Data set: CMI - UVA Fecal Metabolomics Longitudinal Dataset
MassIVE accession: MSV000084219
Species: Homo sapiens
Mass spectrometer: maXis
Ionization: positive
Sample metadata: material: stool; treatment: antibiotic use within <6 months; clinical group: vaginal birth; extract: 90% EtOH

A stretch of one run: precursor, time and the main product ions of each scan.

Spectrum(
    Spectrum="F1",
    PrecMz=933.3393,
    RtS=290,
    msms=[
    (619.2258,100.0),
    (469.0502,42.5),
    (620.2282,24.4),
    (160.9911,22.9),
    (149.0592,17.3),
    (197.0110,13.3),
    (451.0376,13.2),
    (178.9988,11.2),
    (621.2208,11.1),
    (371.0833,10.7)
]
)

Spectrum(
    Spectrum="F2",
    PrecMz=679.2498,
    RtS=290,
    msms=[
    (365.1349,100.0),
    (337.1048,57.2),
    (366.1393,26.4),
    (619.2213,14.2),
    (338.1113,14.0),
    (620.2258,8.0),
    (263.2376,5.4),
    (149.0571,4.5)
]
)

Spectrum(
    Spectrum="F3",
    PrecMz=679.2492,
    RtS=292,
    msms=[
    (365.1386,100.0),
    (337.1039,40.4),
    (366.1407,23.7),
    (263.2363,15.5),
    (337.2699,11.4),
    (245.2289,10.4),
    (338.1108,9.3),
    (619.2419,7.9),
    (264.2411,7.8),
    (355.2780,7.8)
]
)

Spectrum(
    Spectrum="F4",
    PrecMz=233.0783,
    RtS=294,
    msms=[
    (233.0800,100.0),
    (167.9551,13.0),
    (137.0846,12.7),
    (95.0821,12.3),
    (148.9442,10.8),
    (195.0642,10.8),
    (183.0114,9.9),
    (193.0510,9.9),
    (111.0427,9.6),
    (125.9826,9.3)
]
)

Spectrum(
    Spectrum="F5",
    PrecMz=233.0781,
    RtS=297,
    msms=[
    (233.0746,100.0),
    (171.0801,17.0),
    (218.0655,15.4),
    (119.0184,13.8),
    (211.0320,12.8),
    (217.1550,11.2),
    (160.9930,10.3),
    (197.0182,10.3),
    (110.1025,9.9),
    (163.0184,8.0)
]
)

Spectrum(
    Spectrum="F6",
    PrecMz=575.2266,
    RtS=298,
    msms=[
    (337.1047,100.0),
    (261.1066,41.7),
    (338.1100,12.2),
    (365.1356,10.1),
    (262.1121,7.1),
    (245.1450,5.5),
    (573.4418,5.3),
    (118.9441,4.9),
    (211.0661,4.8),
    (415.2054,4.8)
]
)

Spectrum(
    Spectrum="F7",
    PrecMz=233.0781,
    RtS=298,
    msms=[
    (233.0795,100.0),
    (101.0226,68.9),
    (102.0246,22.5),
    (158.0929,15.1),
    (208.9749,8.8),
    (107.0858,8.6),
    (146.9884,7.6),
    (127.1124,7.0),
    (212.0339,6.9),
    (150.0212,6.7)
]
)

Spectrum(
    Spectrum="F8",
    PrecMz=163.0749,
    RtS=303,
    msms=[
    (163.0773,100.0),
    (105.0318,48.0),
    (91.0527,20.3),
    (119.0515,18.3),
    (150.0365,18.0),
    (117.9799,15.0),
    (99.0339,13.1),
    (148.0868,10.8),
    (121.0657,10.5),
    (99.0195,9.8)
]
)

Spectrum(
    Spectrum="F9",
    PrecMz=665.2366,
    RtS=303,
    msms=[
    (351.1202,100.0),
    (337.1049,60.0),
    (352.1235,27.3),
    (338.1092,14.2)
]
)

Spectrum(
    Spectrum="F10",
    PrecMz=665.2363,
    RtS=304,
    msms=[
    (351.1195,100.0),
    (337.1035,73.5),
    (352.1240,19.8),
    (338.1071,13.5),
    (133.0868,7.5),
    (89.0584,4.7),
    (177.1098,4.3)
]
)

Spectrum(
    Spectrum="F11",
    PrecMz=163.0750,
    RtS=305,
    msms=[
    (163.0763,100.0),
    (105.0327,41.6),
    (119.0489,22.0),
    (91.0525,14.9),
    (122.0172,8.8),
    (155.0632,4.5)
]
)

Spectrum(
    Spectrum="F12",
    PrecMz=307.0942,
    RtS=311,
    msms=[
    (163.0745,100.0),
    (307.0960,68.0),
    (164.0759,15.7),
    (105.0325,13.4),
    (245.1968,8.2),
    (173.0175,6.3),
    (149.0585,6.2),
    (155.1400,6.2),
    (291.1941,5.9),
    (165.0937,5.7)
]
)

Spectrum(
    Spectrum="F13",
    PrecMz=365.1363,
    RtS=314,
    msms=[
    (365.1371,100.0),
    (363.2499,13.3),
    (131.0779,8.3),
    (326.1291,6.4),
    (342.6562,5.6),
    (111.1161,5.2),
    (222.9745,5.0),
    (191.0583,4.7),
    (83.0187,4.6),
    (291.0173,4.6)
]
)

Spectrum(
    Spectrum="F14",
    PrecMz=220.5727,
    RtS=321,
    msms=[
    (105.0325,100.0),
    (197.0103,27.8),
    (179.0032,16.5),
    (182.9761,13.6),
    (163.0296,13.0),
    (109.1000,11.9),
    (81.0677,11.6),
    (178.1545,10.7),
    (199.9742,10.4),
    (116.9973,10.1)
]
)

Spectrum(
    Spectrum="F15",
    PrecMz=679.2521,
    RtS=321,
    msms=[
    (337.1045,100.0),
    (365.1372,65.2),
    (338.1054,19.3),
    (366.1429,16.0)
]
)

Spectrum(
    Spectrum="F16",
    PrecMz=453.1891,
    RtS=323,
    msms=[
    (453.1913,100.0),
    (121.0681,6.6),
    (149.0633,6.2),
    (423.1666,6.1),
    (234.0801,5.0),
    (295.0661,5.0),
    (208.1102,4.3),
    (181.0455,4.2),
    (143.0543,4.1),
    (132.0829,4.0)
]
)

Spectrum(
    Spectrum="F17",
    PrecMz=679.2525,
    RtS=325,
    msms=[
    (365.1364,100.0),
    (337.1057,69.0),
    (366.1411,21.6),
    (338.1064,16.3),
    (337.2055,16.3),
    (676.3992,11.3),
    (355.2167,7.3),
    (319.1923,7.1),
    (351.1881,6.9),
    (676.9134,5.6)
]
)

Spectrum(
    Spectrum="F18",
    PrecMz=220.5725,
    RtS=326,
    msms=[
    (105.0326,100.0),
    (197.0130,26.5),
    (215.0210,20.9),
    (179.0000,16.0),
    (77.0386,15.1),
    (106.0367,12.5),
    (160.9945,7.7),
    (107.0395,4.9),
    (163.0815,4.1)
]
)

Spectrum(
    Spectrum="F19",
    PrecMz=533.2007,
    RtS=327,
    msms=[
    (362.1279,100.0),
    (105.0329,55.2),
    (163.0752,34.3),
    (301.1090,20.5),
    (503.1382,15.3),
    (179.0015,11.7),
    (160.9909,11.4),
    (363.1316,10.3),
    (197.0118,9.8),
    (215.0229,7.2)
]
)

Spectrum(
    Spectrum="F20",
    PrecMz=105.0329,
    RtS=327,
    msms=[
    (105.0333,100.0),
    (77.0380,24.2),
    (95.0486,11.5),
    (81.0335,1.4),
    (78.0399,1.1)
]
)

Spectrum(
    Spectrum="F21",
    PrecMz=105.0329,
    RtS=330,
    msms=[
    (105.0332,100.0),
    (77.0376,30.3),
    (95.0479,12.0)
]
)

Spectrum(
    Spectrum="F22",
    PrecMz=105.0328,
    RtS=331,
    msms=[
    (105.0331,100.0),
    (77.0380,18.7),
    (95.0488,10.0),
    (81.0339,1.0),
    (78.0411,0.8)
]
)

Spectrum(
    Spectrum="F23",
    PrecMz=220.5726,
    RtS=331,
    msms=[
    (105.0331,100.0),
    (215.0238,24.3),
    (163.0765,23.1),
    (197.0109,21.6),
    (179.0035,17.7),
    (77.0380,12.5),
    (160.9902,10.5),
    (117.0027,9.6),
    (164.0818,7.3),
    (165.9922,7.0)
]
)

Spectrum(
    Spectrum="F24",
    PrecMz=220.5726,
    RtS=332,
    msms=[
    (105.0331,100.0),
    (215.0201,22.2),
    (163.0739,18.5),
    (197.0112,14.6),
    (179.0016,14.2),
    (160.9914,12.2),
    (106.0369,9.8),
    (95.0472,6.4),
    (164.0779,5.7),
    (219.0161,4.4)
]
)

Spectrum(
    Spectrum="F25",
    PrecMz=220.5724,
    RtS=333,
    msms=[
    (105.0330,100.0),
    (163.0751,16.6),
    (179.0014,10.2),
    (197.0109,9.6),
    (215.0210,8.2),
    (209.0680,7.2),
    (77.0380,6.3),
    (106.0362,6.1),
    (160.9868,5.4)
]
)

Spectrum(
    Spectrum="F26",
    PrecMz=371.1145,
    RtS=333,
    msms=[
    (105.0324,100.0),
    (163.0746,51.0),
    (106.0355,7.4),
    (164.0770,6.6),
    (77.0397,4.9)
]
)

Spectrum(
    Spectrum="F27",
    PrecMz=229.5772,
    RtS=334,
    msms=[
    (105.0330,100.0),
    (215.0236,36.5),
    (197.0119,23.0),
    (179.0011,22.2),
    (160.9921,16.4),
    (218.0695,14.9),
    (209.0654,14.2),
    (77.0366,8.3),
    (205.0373,6.1),
    (198.0182,5.0)
]
)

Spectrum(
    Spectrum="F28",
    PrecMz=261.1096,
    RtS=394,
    msms=[
    (261.1111,100.0),
    (123.0824,6.2),
    (143.0832,5.8),
    (173.0173,5.8),
    (254.8926,5.8),
    (119.0873,5.6),
    (83.0844,5.3),
    (155.0008,5.3),
    (173.1200,5.3),
    (135.1217,5.2)
]
)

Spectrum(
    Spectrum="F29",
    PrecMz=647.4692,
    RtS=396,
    msms=[
    (647.4703,100.0),
    (337.1055,37.7),
    (338.0977,6.6),
    (365.1283,4.1),
    (441.2462,3.6),
    (161.1351,3.6),
    (337.2011,3.5),
    (218.1608,3.4),
    (159.0491,3.3),
    (340.2938,3.3)
]
)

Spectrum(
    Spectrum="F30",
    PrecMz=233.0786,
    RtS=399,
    msms=[
    (233.0805,100.0),
    (137.0318,17.6),
    (174.8975,17.2),
    (190.0018,16.7),
    (215.0946,16.3),
    (105.0346,15.1),
    (207.0144,14.6),
    (119.9473,14.2),
    (191.8868,12.1),
    (207.9717,12.1)
]
)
